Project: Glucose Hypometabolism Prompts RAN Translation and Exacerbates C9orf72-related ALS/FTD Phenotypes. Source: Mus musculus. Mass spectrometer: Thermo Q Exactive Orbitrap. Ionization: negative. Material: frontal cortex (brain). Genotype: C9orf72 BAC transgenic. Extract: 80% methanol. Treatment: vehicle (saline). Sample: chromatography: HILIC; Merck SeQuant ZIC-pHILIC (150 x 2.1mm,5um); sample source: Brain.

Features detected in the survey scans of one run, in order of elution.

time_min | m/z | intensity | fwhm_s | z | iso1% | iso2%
10.83 | 171.832 | 5.0e4 | 12 | - | - | -
10.83 | 108.902 | 4.4e4 | 8 | - | - | -
10.83 | 208.001 | 3.9e4 | 10 | - | - | -
10.83 | 125.001 | 3.9e4 | 8 | - | - | -
10.83 | 405.017 | 3.9e4 | 10 | - | - | -
10.83 | 688.171 | 3.9e4 | 7 | - | - | -
10.83 | 223.997 | 3.7e4 | 11 | - | - | -
10.83 | 86.025 | 3.7e4 | 39 | - | - | -
10.83 | 579.987 | 3.5e4 | 12 | - | - | -
10.83 | 384.060 | 3.3e4 | 19 | - | - | -
10.83 | 213.026 | 2.7e4 | 40 | - | - | -
10.85 | 715.100 | 1.6e5 | 12 | - | - | -
10.85 | 753.085 | 1.5e5 | 7 | - | - | -
10.85 | 216.013 | 1.1e5 | 14 | - | - | -
10.85 | 172.001 | 9.5e4 | 18 | - | - | -
10.85 | 406.023 | 9.4e4 | 8 | - | - | -
10.85 | 139.007 | 7.9e4 | 17 | - | - | -
10.85 | 293.997 | 7.8e4 | 12 | - | - | -
10.85 | 450.029 | 6.0e4 | 10 | - | - | -
10.85 | 229.002 | 5.3e4 | 12 | - | - | -
10.85 | 176.981 | 4.1e4 | 13 | - | - | -
10.85 | 302.055 | 3.9e4 | 6 | - | - | -
10.85 | 183.006 | 3.1e4 | 7 | - | - | -
10.85 | 215.056 | 3.0e4 | 8 | - | - | -
10.85 | 138.031 | 2.7e4 | 37 | - | - | -
10.85 | 191.028 | 2.5e4 | 13 | - | - | -
10.87 | 112.999 | 2.6e5 | 302 | - | - | -
10.87 | 406.010 | 1.2e5 | 12 | - | - | -
10.87 | 118.969 | 6.4e4 | 22 | - | - | -
10.87 | 158.046 | 5.3e4 | 20 | - | - | -
10.87 | 616.059 | 5.0e4 | 7 | - | - | -
10.87 | 377.096 | 4.1e4 | 7 | - | - | -
10.87 | 96.972 | 3.3e4 | 10 | - | - | -
10.87 | 391.020 | 3.0e4 | 17 | - | - | -
10.89 | 556.093 | 1.9e5 | 10 | 1 | 23 | -
10.89 | 876.184 | 1.8e5 | 8 | 1 | 32 | -
10.89 | 77.016 | 1.2e5 | 7 | - | - | -
10.89 | 520.071 | 1.2e5 | 10 | - | - | -
10.89 | 207.014 | 9.3e4 | 12 | - | - | -
10.89 | 444.032 | 7.5e4 | 11 | - | - | -
10.89 | 384.029 | 6.7e4 | 8 | - | - | -
10.89 | 78.958 | 5.7e4 | 10 | - | - | -
10.89 | 215.993 | 5.6e4 | 14 | - | - | -
10.89 | 77.015 | 5.5e4 | 8 | - | - | -
10.89 | 360.087 | 5.3e4 | 7 | - | - | -
10.89 | 537.098 | 5.2e4 | 8 | - | - | -
10.89 | 399.041 | 4.7e4 | 8 | - | - | -
10.89 | 96.966 | 4.0e4 | 16 | - | - | -
10.89 | 300.039 | 3.9e4 | 33 | - | - | -
10.89 | 401.101 | 3.5e4 | 6 | - | - | -
10.89 | 96.995 | 3.1e4 | 14 | - | - | -
10.89 | 147.032 | 3.0e4 | 10 | - | - | -
10.89 | 135.895 | 2.9e4 | 10 | - | - | -
10.89 | 363.021 | 2.4e4 | 8 | - | - | -
10.89 | 77.128 | 2.3e4 | 5 | - | - | -
10.91 | 401.057 | 2.3e5 | 19 | 1 | 15 | -
10.91 | 305.045 | 2.1e5 | 23 | - | - | -
10.91 | 86.516 | 1.2e5 | 11 | - | - | -
10.91 | 379.015 | 1.1e5 | 12 | - | - | -
10.91 | 167.836 | 9.0e4 | 12 | - | - | -
10.91 | 542.113 | 8.6e4 | 8 | - | - | -
10.91 | 565.098 | 7.3e4 | 8 | - | - | -
10.91 | 78.959 | 7.1e4 | 12 | - | - | -
10.91 | 122.985 | 5.0e4 | 12 | - | - | -
10.91 | 78.957 | 4.9e4 | 10 | - | - | -
10.91 | 153.019 | 4.7e4 | 54 | - | - | -
10.91 | 166.051 | 4.3e4 | 41 | - | - | -
10.91 | 898.165 | 3.7e4 | 7 | - | - | -
10.91 | 321.046 | 3.6e4 | 18 | - | - | -
10.91 | 172.025 | 3.3e4 | 30 | - | - | -
10.91 | 596.118 | 3.1e4 | 6 | - | - | -
10.91 | 116.983 | 3.0e4 | 13 | - | - | -
10.93 | 78.919 | 1.2e5 | 5 | - | - | -
10.93 | 249.055 | 1.1e5 | 12 | - | - | -
10.93 | 587.080 | 6.9e4 | 10 | - | - | -
10.93 | 159.030 | 4.3e4 | 14 | - | - | -
10.93 | 387.077 | 3.6e4 | 8 | - | - | -
10.93 | 712.188 | 3.6e4 | 6 | - | - | -
10.93 | 716.104 | 3.3e4 | 11 | - | - | -
10.93 | 567.095 | 3.1e4 | 6 | - | - | -
10.93 | 115.015 | 2.9e4 | 17 | - | - | -
10.93 | 155.035 | 2.8e4 | 35 | - | - | -
10.95 | 125.900 | 5.1e4 | 13 | - | - | -
10.95 | 377.001 | 5.0e4 | 17 | - | - | -
10.95 | 286.060 | 4.8e4 | 12 | - | - | -
10.95 | 204.999 | 4.3e4 | 6 | - | - | -
10.95 | 281.015 | 4.3e4 | 22 | - | - | -
10.95 | 158.910 | 4.1e4 | 11 | - | - | -
10.95 | 150.002 | 3.6e4 | 47 | - | - | -
10.95 | 199.170 | 3.1e4 | 18 | - | - | -
10.95 | 128.046 | 2.6e4 | 14 | - | - | -
10.95 | 167.046 | 2.6e4 | 12 | - | - | -
10.97 | 252.935 | 2.6e5 | 16 | - | - | -
10.97 | 122.025 | 1.6e5 | 20 | - | - | -
10.97 | 428.058 | 1.4e5 | 11 | - | - | -
10.97 | 299.024 | 7.8e4 | 12 | - | - | -
10.97 | 268.930 | 7.4e4 | 11 | - | - | -
10.97 | 294.028 | 6.0e4 | 20 | - | - | -
10.97 | 245.077 | 5.4e4 | 7 | - | - | -
10.97 | 119.030 | 3.4e4 | 14 | - | - | -
